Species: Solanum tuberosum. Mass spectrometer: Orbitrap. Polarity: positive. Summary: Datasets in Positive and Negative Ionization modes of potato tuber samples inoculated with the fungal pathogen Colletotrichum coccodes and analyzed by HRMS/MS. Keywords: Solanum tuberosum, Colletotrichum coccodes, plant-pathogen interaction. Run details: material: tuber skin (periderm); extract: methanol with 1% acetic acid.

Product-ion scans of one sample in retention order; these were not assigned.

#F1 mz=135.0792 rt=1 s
84.033 [125]
93.045 [999]
94.053 [815]
135.079 [613]

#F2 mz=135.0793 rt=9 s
83.025 [41]
84.032 [121]
93.045 [999]
94.053 [822]
135.079 [614]

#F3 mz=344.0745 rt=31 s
69.035 [75]
81.034 [134]
147.048 [75]
212.215 [65]
220.244 [64]
326.123 [90]
344.074 [999]

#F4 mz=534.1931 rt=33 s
56.966 [227]
98.976 [55]
120.081 [111]
166.086 [72]
176.039 [62]
178.054 [285]
196.064 [261]
201.044 [43]
204.034 [60]
219.018 [61]
222.044 [720]
237.028 [109]
240.054 [745]
366.087 [63]
369.112 [999]
372.076 [46]
387.122 [160]
391.093 [43]

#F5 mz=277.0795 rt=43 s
215.901 [116]
245.054 [63]
253.879 [88]
277.080 [999]

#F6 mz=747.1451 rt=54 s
56.966 [89]
135.045 [92]
143.001 [80]
161.012 [77]
163.039 [895]
189.007 [106]
218.996 [70]
231.017 [94]
237.007 [535]
255.017 [477]
273.028 [530]
323.042 [69]
367.032 [84]
393.050 [216]
411.061 [211]
429.071 [469]
729.123 [68]
747.144 [999]

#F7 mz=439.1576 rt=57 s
56.966 [93]
82.019 [45]
83.042 [42]
97.940 [43]
113.021 [51]
161.012 [66]
163.039 [405]
189.007 [99]
202.060 [44]
237.006 [87]
254.079 [50]
255.017 [200]
273.029 [267]
367.035 [47]
411.061 [100]
429.069 [300]
439.158 [999]

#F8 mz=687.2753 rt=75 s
70.078 [10]
95.011 [14]
155.032 [13]
177.056 [13]
185.043 [31]
186.061 [12]
203.053 [40]
205.048 [20]
242.050 [11]
264.069 [11]
299.139 [31]
327.132 [172]
328.139 [68]
329.148 [115]
477.199 [97]
507.214 [31]
517.572 [15]
687.275 [999]

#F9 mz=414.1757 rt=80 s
89.018 [49]
137.123 [48]
145.028 [80]
163.039 [999]
222.113 [114]
369.116 [102]

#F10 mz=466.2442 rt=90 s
103.055 [131]
131.049 [999]
132.053 [166]
133.055 [77]
163.075 [509]
164.079 [99]
165.082 [60]
249.112 [197]

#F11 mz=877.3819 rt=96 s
122.058 [61]
220.120 [42]
329.145 [382]
341.146 [999]
877.380 [657]

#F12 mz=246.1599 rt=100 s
70.066 [999]
112.087 [55]
212.027 [46]
214.133 [490]
246.160 [684]

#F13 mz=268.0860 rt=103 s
171.033 [62]
189.043 [184]
209.048 [44]
227.059 [429]
245.069 [999]
263.080 [753]

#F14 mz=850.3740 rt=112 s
173.057 [35]
244.094 [73]
258.112 [38]
298.062 [30]
396.326 [104]
688.321 [394]
688.638 [34]
704.434 [116]
713.166 [38]
795.675 [37]
850.362 [999]

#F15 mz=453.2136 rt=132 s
98.097 [80]
144.958 [150]
161.961 [54]
162.969 [150]
185.961 [41]
187.977 [46]
199.977 [99]
211.976 [41]
217.986 [73]
287.992 [71]
362.030 [49]
398.341 [999]
399.345 [150]
440.352 [43]

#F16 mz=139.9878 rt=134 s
56.966 [128]
57.936 [82]
74.097 [999]
98.984 [82]
111.968 [41]
114.089 [125]
116.972 [421]

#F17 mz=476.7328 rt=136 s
71.050 [161]
85.027 [146]
98.976 [184]
116.986 [211]
143.002 [196]
177.008 [280]
237.027 [210]
255.712 [137]
317.687 [165]
326.935 [149]
398.342 [999]
453.734 [182]
476.731 [660]

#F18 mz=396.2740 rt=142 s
56.966 [85]
87.045 [86]
135.080 [589]
136.084 [271]
137.087 [111]
138.127 [72]
180.062 [328]
189.067 [125]
193.070 [138]
199.070 [109]
208.075 [600]
209.117 [308]
210.121 [297]
211.123 [329]
217.080 [137]
292.227 [192]
310.237 [125]
396.274 [999]

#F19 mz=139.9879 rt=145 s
56.966 [42]
57.936 [40]
74.097 [999]
98.984 [40]
114.089 [136]
116.972 [204]

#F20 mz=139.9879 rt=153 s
56.966 [64]
57.936 [51]
74.097 [999]
114.089 [153]
116.972 [215]

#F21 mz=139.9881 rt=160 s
56.966 [56]
57.936 [40]
74.097 [999]
114.089 [129]
116.972 [214]

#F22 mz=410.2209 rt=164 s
56.966 [41]
217.075 [40]
229.074 [508]
247.085 [473]
269.105 [99]
287.115 [56]
333.173 [198]
351.184 [348]
369.194 [734]
387.205 [999]
410.223 [58]

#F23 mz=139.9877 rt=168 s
56.966 [52]
57.936 [45]
74.097 [999]
114.089 [151]
116.972 [229]

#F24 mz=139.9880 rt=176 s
74.097 [999]
114.089 [149]
116.972 [261]

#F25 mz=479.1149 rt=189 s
59.997 [32]
95.051 [30]
131.001 [56]
138.903 [32]
149.012 [32]
150.043 [38]
192.916 [29]
225.043 [50]
341.105 [216]
367.120 [49]
397.132 [310]
399.106 [36]
433.107 [87]
479.115 [999]

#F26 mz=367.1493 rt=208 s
70.937 [43]
74.930 [36]
166.029 [42]
172.062 [43]
212.006 [46]
230.859 [40]
367.149 [999]

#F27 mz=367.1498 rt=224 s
94.910 [17]
105.967 [15]
107.922 [17]
150.176 [15]
204.153 [18]
343.882 [21]
367.149 [999]

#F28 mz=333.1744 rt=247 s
56.966 [115]
103.100 [33]
116.086 [30]
128.987 [40]
146.997 [83]
315.163 [469]
320.116 [31]
331.158 [41]
333.174 [999]

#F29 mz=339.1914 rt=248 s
62.983 [116]
91.962 [59]
321.179 [118]
339.191 [999]

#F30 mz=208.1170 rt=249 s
84.960 [999]
102.971 [204]
120.981 [83]
125.986 [85]
143.997 [323]
162.007 [84]

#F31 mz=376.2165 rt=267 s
317.179 [236]
335.154 [44]
335.190 [999]
353.201 [344]

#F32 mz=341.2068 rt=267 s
62.983 [167]
79.949 [52]
323.197 [119]
336.674 [60]
341.206 [999]

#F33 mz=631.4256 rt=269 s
317.179 [239]
335.190 [999]
353.200 [287]
595.404 [162]
613.415 [52]

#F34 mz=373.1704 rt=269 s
55.935 [167]
72.938 [56]
90.949 [75]
108.959 [58]
113.977 [41]
151.978 [42]
165.972 [113]
183.982 [76]
289.090 [67]
301.088 [82]
303.104 [72]
328.112 [44]
330.128 [76]
332.144 [999]

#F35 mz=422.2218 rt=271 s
286.725 [40]
317.179 [264]
335.189 [999]
353.201 [389]
371.211 [77]

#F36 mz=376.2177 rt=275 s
56.966 [80]
91.969 [53]
317.180 [354]
335.191 [999]
348.139 [43]
353.202 [404]
358.207 [53]

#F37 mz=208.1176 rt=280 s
84.961 [999]
102.971 [184]
120.981 [73]
125.987 [75]
143.997 [316]
162.008 [68]

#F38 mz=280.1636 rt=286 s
57.071 [122]
58.074 [45]
149.024 [999]
150.027 [898]

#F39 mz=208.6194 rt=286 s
56.966 [56]
84.961 [999]
102.971 [169]
120.982 [75]
125.987 [85]
143.997 [316]
162.008 [85]

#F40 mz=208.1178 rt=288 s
84.961 [999]
102.971 [277]
120.981 [189]
125.987 [57]
138.992 [45]
143.997 [388]
162.008 [103]

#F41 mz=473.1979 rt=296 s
65.019 [17]
68.998 [15]
96.016 [18]
154.941 [99]
172.952 [310]
190.963 [172]
210.967 [106]
211.805 [18]
212.983 [18]
228.978 [215]
246.990 [66]
319.192 [90]
337.205 [196]
417.170 [20]
455.185 [117]
473.197 [999]

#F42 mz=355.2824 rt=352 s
51.941 [21]
59.997 [20]
204.889 [35]
214.874 [38]
218.868 [109]
276.872 [41]
308.900 [288]
326.910 [65]
331.916 [102]
355.282 [999]

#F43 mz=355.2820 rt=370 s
51.941 [19]
64.895 [19]
98.080 [27]
108.919 [20]
204.889 [39]
214.872 [40]
218.868 [100]
220.885 [22]
222.161 [21]
276.873 [42]
308.900 [282]
326.911 [61]
331.915 [135]
336.328 [29]
349.920 [26]
355.282 [999]

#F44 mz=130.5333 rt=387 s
84.045 [89]
87.005 [999]
96.010 [200]
113.964 [235]

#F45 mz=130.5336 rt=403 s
87.005 [999]
96.010 [181]
113.964 [236]

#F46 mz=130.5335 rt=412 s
87.005 [999]
96.010 [207]
113.964 [275]

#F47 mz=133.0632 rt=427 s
65.027 [144]
88.022 [139]
89.002 [646]
90.001 [196]
91.938 [67]
92.037 [134]
98.007 [999]
99.006 [364]
101.011 [44]
106.053 [86]
107.013 [88]
109.949 [98]
117.960 [183]
118.967 [55]
119.957 [55]
123.964 [49]
133.063 [998]

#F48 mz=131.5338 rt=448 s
62.930 [166]
86.097 [45]
88.005 [812]
97.010 [999]
106.015 [114]
111.021 [47]
115.965 [232]
116.972 [101]
121.967 [133]

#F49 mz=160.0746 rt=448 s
92.038 [96]
93.045 [157]
118.040 [63]
119.049 [130]
120.056 [999]
132.056 [58]
133.064 [299]
137.059 [49]
138.066 [645]
145.051 [45]
160.075 [615]

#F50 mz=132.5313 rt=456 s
62.930 [63]
65.027 [165]
86.097 [53]
88.005 [76]
89.003 [751]
91.030 [159]
91.939 [70]
92.037 [201]
93.045 [101]
97.010 [96]
98.008 [999]
105.045 [78]
106.053 [116]
107.013 [117]
107.048 [76]
109.949 [105]
117.960 [212]
118.968 [74]

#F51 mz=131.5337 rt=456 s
62.930 [97]
88.005 [771]
91.030 [58]
97.010 [999]
106.015 [106]
111.021 [50]
115.964 [207]
116.972 [88]
121.966 [81]

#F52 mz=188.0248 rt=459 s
62.930 [48]
64.928 [68]
65.027 [53]
106.053 [272]
106.066 [61]
107.061 [85]
120.976 [42]
121.967 [222]
123.965 [239]
123.982 [343]
146.980 [57]
146.998 [128]
147.067 [228]
147.080 [171]
161.083 [42]
165.009 [999]
165.078 [63]
175.005 [51]

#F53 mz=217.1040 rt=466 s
71.080 [23]
200.105 [150]
217.104 [999]

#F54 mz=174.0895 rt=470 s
65.027 [136]
92.037 [735]
106.053 [135]
107.048 [31]
111.055 [31]
132.055 [50]
132.080 [43]
133.063 [539]
147.078 [103]
174.089 [999]

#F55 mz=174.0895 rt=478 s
65.027 [154]
92.037 [862]
106.053 [158]
107.048 [35]
132.055 [51]
133.063 [619]
147.078 [120]
174.089 [999]

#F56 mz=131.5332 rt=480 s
62.930 [101]
86.097 [41]
88.005 [799]
91.029 [307]
97.010 [999]
106.015 [128]
115.964 [230]
116.972 [73]
121.966 [88]

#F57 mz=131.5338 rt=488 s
62.930 [116]
86.097 [57]
88.005 [738]
91.030 [472]
97.010 [999]
106.015 [111]
115.965 [242]
116.973 [89]
121.967 [116]

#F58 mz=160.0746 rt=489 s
66.035 [46]
92.038 [83]
93.045 [173]
118.040 [67]
119.048 [229]
119.061 [42]
120.056 [999]
125.060 [41]
132.056 [43]
133.064 [296]
137.059 [59]
138.066 [985]
145.051 [53]
160.075 [792]

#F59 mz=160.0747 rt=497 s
92.038 [99]
93.045 [120]
118.040 [42]
119.048 [180]
120.056 [999]
133.064 [228]
138.066 [841]
145.051 [59]
160.075 [696]

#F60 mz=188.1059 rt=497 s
62.930 [48]
65.027 [157]
106.041 [92]
106.053 [523]
107.061 [189]
120.056 [86]
121.967 [210]
122.071 [54]
123.965 [179]
123.982 [271]
146.998 [135]
147.067 [359]
147.079 [449]
148.075 [52]
161.082 [59]
165.009 [999]
165.077 [63]
188.106 [48]
